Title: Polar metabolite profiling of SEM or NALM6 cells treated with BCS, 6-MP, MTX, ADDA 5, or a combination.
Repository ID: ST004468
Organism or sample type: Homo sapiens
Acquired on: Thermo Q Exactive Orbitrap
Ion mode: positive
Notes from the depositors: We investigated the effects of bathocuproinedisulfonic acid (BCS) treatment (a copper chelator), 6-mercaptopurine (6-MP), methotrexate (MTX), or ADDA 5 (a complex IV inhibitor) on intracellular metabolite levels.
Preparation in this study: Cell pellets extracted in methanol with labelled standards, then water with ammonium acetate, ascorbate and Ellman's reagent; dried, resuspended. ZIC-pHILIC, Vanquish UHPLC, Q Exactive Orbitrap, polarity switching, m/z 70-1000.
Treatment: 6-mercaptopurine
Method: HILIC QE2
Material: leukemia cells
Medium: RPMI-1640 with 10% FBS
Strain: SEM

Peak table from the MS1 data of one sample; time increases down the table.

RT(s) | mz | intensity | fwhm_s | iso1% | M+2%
227 | 168.066 | 1.1e6 | 19 | - | -
227 | 186.076 | 6.8e5 | 42 | - | -
227 | 136.112 | 2.1e5 | 101 | - | -
227 | 260.076 | 1.7e5 | 81 | - | -
227 | 199.027 | 1.7e5 | 17 | - | -
229 | 171.076 | 1.2e6 | 33 | - | -
229 | 260.113 | 4.6e5 | 25 | - | -
229 | 733.556 | 2.2e5 | 9 | - | -
229 | 442.912 | 1.7e5 | 14 | - | -
230 | 243.097 | 1.1e6 | 30 | - | -
230 | 162.076 | 4.8e5 | 20 | - | -
230 | 86.073 | 2.4e5 | 28 | - | -
230 | 211.071 | 1.9e5 | 54 | - | -
230 | 196.080 | 1.7e5 | 19 | - | -
231 | 170.096 | 2.1e5 | 168 | - | -
231 | 150.055 | 2.0e5 | 36 | - | -
231 | 116.071 | 1.9e5 | 55 | - | -
233 | 99.079 | 1.7e6 | 6 | - | -
233 | 82.053 | 1.3e6 | 12 | - | -
233 | 271.092 | 4.6e5 | 29 | - | -
233 | 341.036 | 3.5e5 | 22 | - | -
233 | 82.048 | 2.8e5 | 7 | - | -
233 | 108.068 | 1.8e5 | 22 | - | -
233 | 268.129 | 1.6e5 | 23 | - | -
234 | 100.063 | 1.7e6 | 10 | - | -
234 | 124.083 | 1.7e6 | 6 | - | -
234 | 119.082 | 1.7e6 | 9 | - | -
234 | 101.035 | 1.4e6 | 9 | - | -
234 | 76.039 | 1.3e6 | 9 | - | -
234 | 139.074 | 1.2e6 | 10 | - | -
234 | 115.050 | 1.2e6 | 10 | - | -
234 | 98.048 | 7.2e5 | 10 | - | -
234 | 97.063 | 6.4e5 | 10 | - | -
234 | 86.084 | 5.7e5 | 25 | - | -
234 | 99.068 | 5.3e5 | 9 | - | -
234 | 96.056 | 5.3e5 | 22 | - | -
234 | 153.066 | 4.4e5 | 49 | - | -
234 | 513.020 | 3.2e5 | 19 | - | -
234 | 179.027 | 2.0e5 | 23 | - | -
234 | 109.063 | 1.9e5 | 23 | - | -
236 | 124.096 | 3.6e5 | 9 | - | -
236 | 272.999 | 3.1e5 | 58 | - | -
236 | 470.032 | 1.8e5 | 46 | - | -
236 | 97.040 | 1.8e5 | 22 | - | -
237 | 446.010 | 4.8e5 | 55 | - | -
237 | 446.003 | 4.4e5 | 29 | - | -
237 | 214.090 | 4.1e5 | 55 | - | -
237 | 255.097 | 3.7e5 | 27 | - | -
237 | 412.936 | 3.3e5 | 41 | - | -
237 | 173.064 | 3.0e5 | 19 | - | -
237 | 306.006 | 2.6e5 | 17 | - | -
237 | 233.114 | 2.4e5 | 80 | - | -
237 | 842.950 | 1.5e5 | 14 | - | -
239 | 788.614 | 1.0e6 | 9 | - | -
239 | 342.027 | 6.0e5 | 14 | - | -
239 | 214.071 | 5.8e5 | 33 | - | -
239 | 196.060 | 4.9e5 | 42 | - | -
239 | 359.054 | 2.8e5 | 23 | - | -
239 | 135.080 | 2.3e5 | 17 | - | -
239 | 460.203 | 1.9e5 | 52 | - | -
239 | 147.092 | 1.7e5 | 54 | - | -
240 | 335.105 | 1.6e6 | 33 | 19 | -
240 | 324.017 | 7.7e5 | 17 | - | -
240 | 212.055 | 7.0e5 | 36 | - | -
240 | 230.066 | 6.4e5 | 17 | - | -
240 | 154.050 | 5.1e5 | 30 | - | -
240 | 246.060 | 3.6e5 | 30 | - | -
240 | 199.984 | 1.6e5 | 30 | - | -
240 | 752.556 | 1.6e5 | 20 | - | -
242 | 257.091 | 3.3e5 | 10 | - | -
243 | 101.107 | 2.2e5 | 16 | - | -
243 | 474.009 | 2.2e5 | 61 | - | -
243 | 182.104 | 2.0e5 | 16 | - | -
243 | 150.112 | 1.9e5 | 35 | - | -
243 | 236.114 | 1.8e5 | 9 | - | -
243 | 98.060 | 1.6e5 | 13 | - | -
243 | 242.066 | 1.6e5 | 29 | - | -
244 | 184.072 | 5.0e5 | 19 | - | -
244 | 252.108 | 2.8e5 | 25 | - | -
244 | 428.951 | 2.4e5 | 52 | - | -
244 | 234.098 | 2.4e5 | 86 | - | -
244 | 270.097 | 1.9e5 | 22 | - | -
246 | 99.068 | 3.5e5 | 9 | - | -
246 | 111.075 | 2.2e5 | 39 | - | -
246 | 179.129 | 1.9e5 | 7 | - | -
246 | 125.093 | 1.8e5 | 13 | - | -
246 | 270.090 | 1.5e5 | 13 | - | -
249 | 86.060 | 4.7e5 | 33 | - | -
250 | 104.071 | 1.2e6 | 23 | - | -
250 | 139.050 | 6.7e5 | 30 | - | -
250 | 341.097 | 4.3e5 | 52 | - | -
250 | 258.074 | 3.9e5 | 54 | - | -
250 | 257.091 | 3.4e5 | 9 | - | -
250 | 310.068 | 1.8e5 | 27 | - | -
252 | 816.930 | 3.1e5 | 38 | - | -
252 | 187.071 | 2.0e5 | 35 | - | -
255 | 215.066 | 3.5e5 | 39 | - | -
256 | 130.050 | 9.3e5 | 16 | - | -
256 | 449.967 | 4.2e5 | 48 | - | -
256 | 112.039 | 3.0e5 | 30 | - | -
256 | 155.045 | 2.7e5 | 43 | - | -
256 | 268.092 | 2.1e5 | 48 | - | -
256 | 137.059 | 1.9e5 | 17 | - | -
257 | 814.932 | 1.2e6 | 35 | - | -
257 | 157.097 | 6.0e5 | 30 | - | -
257 | 303.070 | 2.7e5 | 25 | - | -
257 | 285.053 | 2.6e5 | 35 | - | -
259 | 319.020 | 4.9e5 | 26 | - | -
259 | 493.048 | 1.8e5 | 10 | - | -
260 | 73.076 | 9.4e5 | 7 | - | -
260 | 482.051 | 5.4e5 | 45 | - | -
260 | 411.944 | 3.7e5 | 46 | - | -
260 | 124.063 | 3.0e5 | 19 | - | -
260 | 167.154 | 2.3e5 | 17 | - | -
260 | 179.027 | 2.1e5 | 13 | - | -
260 | 163.133 | 1.9e5 | 87 | - | -
260 | 139.123 | 1.7e5 | 78 | - | -
262 | 124.083 | 1.2e6 | 14 | - | -
262 | 151.087 | 7.7e5 | 56 | - | -
262 | 96.068 | 4.5e5 | 7 | - | -
262 | 133.076 | 4.5e5 | 51 | - | -
262 | 841.948 | 4.5e5 | 43 | - | -
262 | 99.068 | 4.5e5 | 6 | - | -
262 | 135.080 | 2.0e5 | 10 | - | -
262 | 306.263 | 1.8e5 | 169 | - | -
262 | 72.044 | 1.6e5 | 91 | - | -
262 | 167.045 | 1.6e5 | 25 | - | -
263 | 101.035 | 1.1e6 | 10 | - | -
263 | 76.039 | 7.7e5 | 10 | - | -
263 | 199.071 | 3.0e5 | 25 | - | -
263 | 169.061 | 1.9e5 | 75 | - | -
265 | 218.139 | 2.3e5 | 19 | - | -
265 | 124.072 | 1.8e5 | 10 | - | -
266 | 217.082 | 3.7e5 | 22 | - | -
268 | 815.935 | 5.1e5 | 33 | - | -
268 | 341.037 | 1.7e5 | 16 | - | -
268 | 139.061 | 1.7e5 | 17 | - | -
269 | 286.092 | 3.0e5 | 25 | - | -
269 | 327.118 | 3.0e5 | 22 | - | -
269 | 135.080 | 1.8e5 | 17 | - | -
270 | 156.065 | 5.8e5 | 54 | - | -
270 | 241.081 | 3.9e5 | 29 | - | -
270 | 221.121 | 1.7e5 | 68 | - | -
272 | 353.116 | 1.9e5 | 72 | - | -
272 | 126.087 | 1.5e5 | 29 | - | -
273 | 204.087 | 8.8e5 | 32 | - | -
273 | 362.080 | 2.7e5 | 29 | - | -
275 | 281.099 | 1.7e5 | 16 | - | -
276 | 220.118 | 1.3e6 | 84 | - | -
276 | 259.092 | 6.6e5 | 25 | - | -
276 | 244.081 | 2.7e5 | 23 | - | -
276 | 89.997 | 2.5e5 | 36 | - | -
276 | 127.039 | 2.0e5 | 48 | - | -
276 | 128.034 | 1.6e5 | 35 | - | -
278 | 245.113 | 3.3e5 | 38 | - | -
278 | 241.155 | 2.5e5 | 19 | - | -
278 | 147.092 | 1.8e5 | 19 | - | -
278 | 158.190 | 1.5e5 | 14 | - | -
279 | 278.086 | 4.3e5 | 23 | - | -
279 | 179.027 | 1.7e5 | 32 | - | -
279 | 124.102 | 1.6e5 | 10 | - | -
281 | 791.966 | 9.3e5 | 54 | 39 | 27
282 | 124.083 | 1.4e6 | 12 | - | -
282 | 99.068 | 3.6e5 | 7 | - | -
282 | 483.043 | 2.5e5 | 23 | - | -
284 | 82.053 | 1.6e6 | 17 | - | -
284 | 139.074 | 1.2e6 | 17 | - | -
284 | 97.063 | 5.5e5 | 17 | - | -
284 | 86.084 | 4.2e5 | 13 | - | -
284 | 158.045 | 3.8e5 | 13 | - | -
284 | 135.080 | 2.4e5 | 19 | - | -
284 | 202.090 | 2.1e5 | 33 | - | -
285 | 73.076 | 1.2e6 | 7 | - | -
285 | 192.087 | 1.0e6 | 26 | - | -
285 | 158.092 | 4.2e5 | 40 | - | -
285 | 230.113 | 2.9e5 | 35 | - | -
285 | 180.077 | 1.6e5 | 10 | - | -
286 | 241.064 | 1.7e6 | 7 | 14 | -
286 | 225.069 | 6.4e5 | 9 | - | -
286 | 295.049 | 2.0e5 | 10 | - | -
286 | 232.119 | 1.6e5 | 9 | - | -
288 | 180.065 | 5.3e5 | 19 | - | -
288 | 419.964 | 2.4e5 | 97 | - | -
289 | 139.061 | 1.7e5 | 17 | - | -
295 | 495.027 | 2.1e5 | 55 | - | -
295 | 494.044 | 1.9e5 | 58 | - | -
297 | 120.066 | 1.4e6 | 36 | - | -
297 | 172.106 | 1.1e6 | 16 | - | -
298 | 73.076 | 1.1e6 | 6 | - | -
298 | 187.180 | 2.6e5 | 17 | - | -
299 | 128.101 | 9.2e5 | 16 | - | -
299 | 231.097 | 8.4e5 | 39 | - | -
299 | 111.081 | 5.7e5 | 9 | - | -
299 | 99.068 | 4.9e5 | 14 | - | -
299 | 166.050 | 2.0e5 | 55 | - | -
299 | 162.090 | 2.0e5 | 25 | - | -
302 | 175.110 | 9.3e5 | 22 | - | -
302 | 167.090 | 5.0e5 | 20 | - | -
302 | 184.060 | 4.2e5 | 29 | - | -
302 | 149.064 | 2.6e5 | 49 | - | -
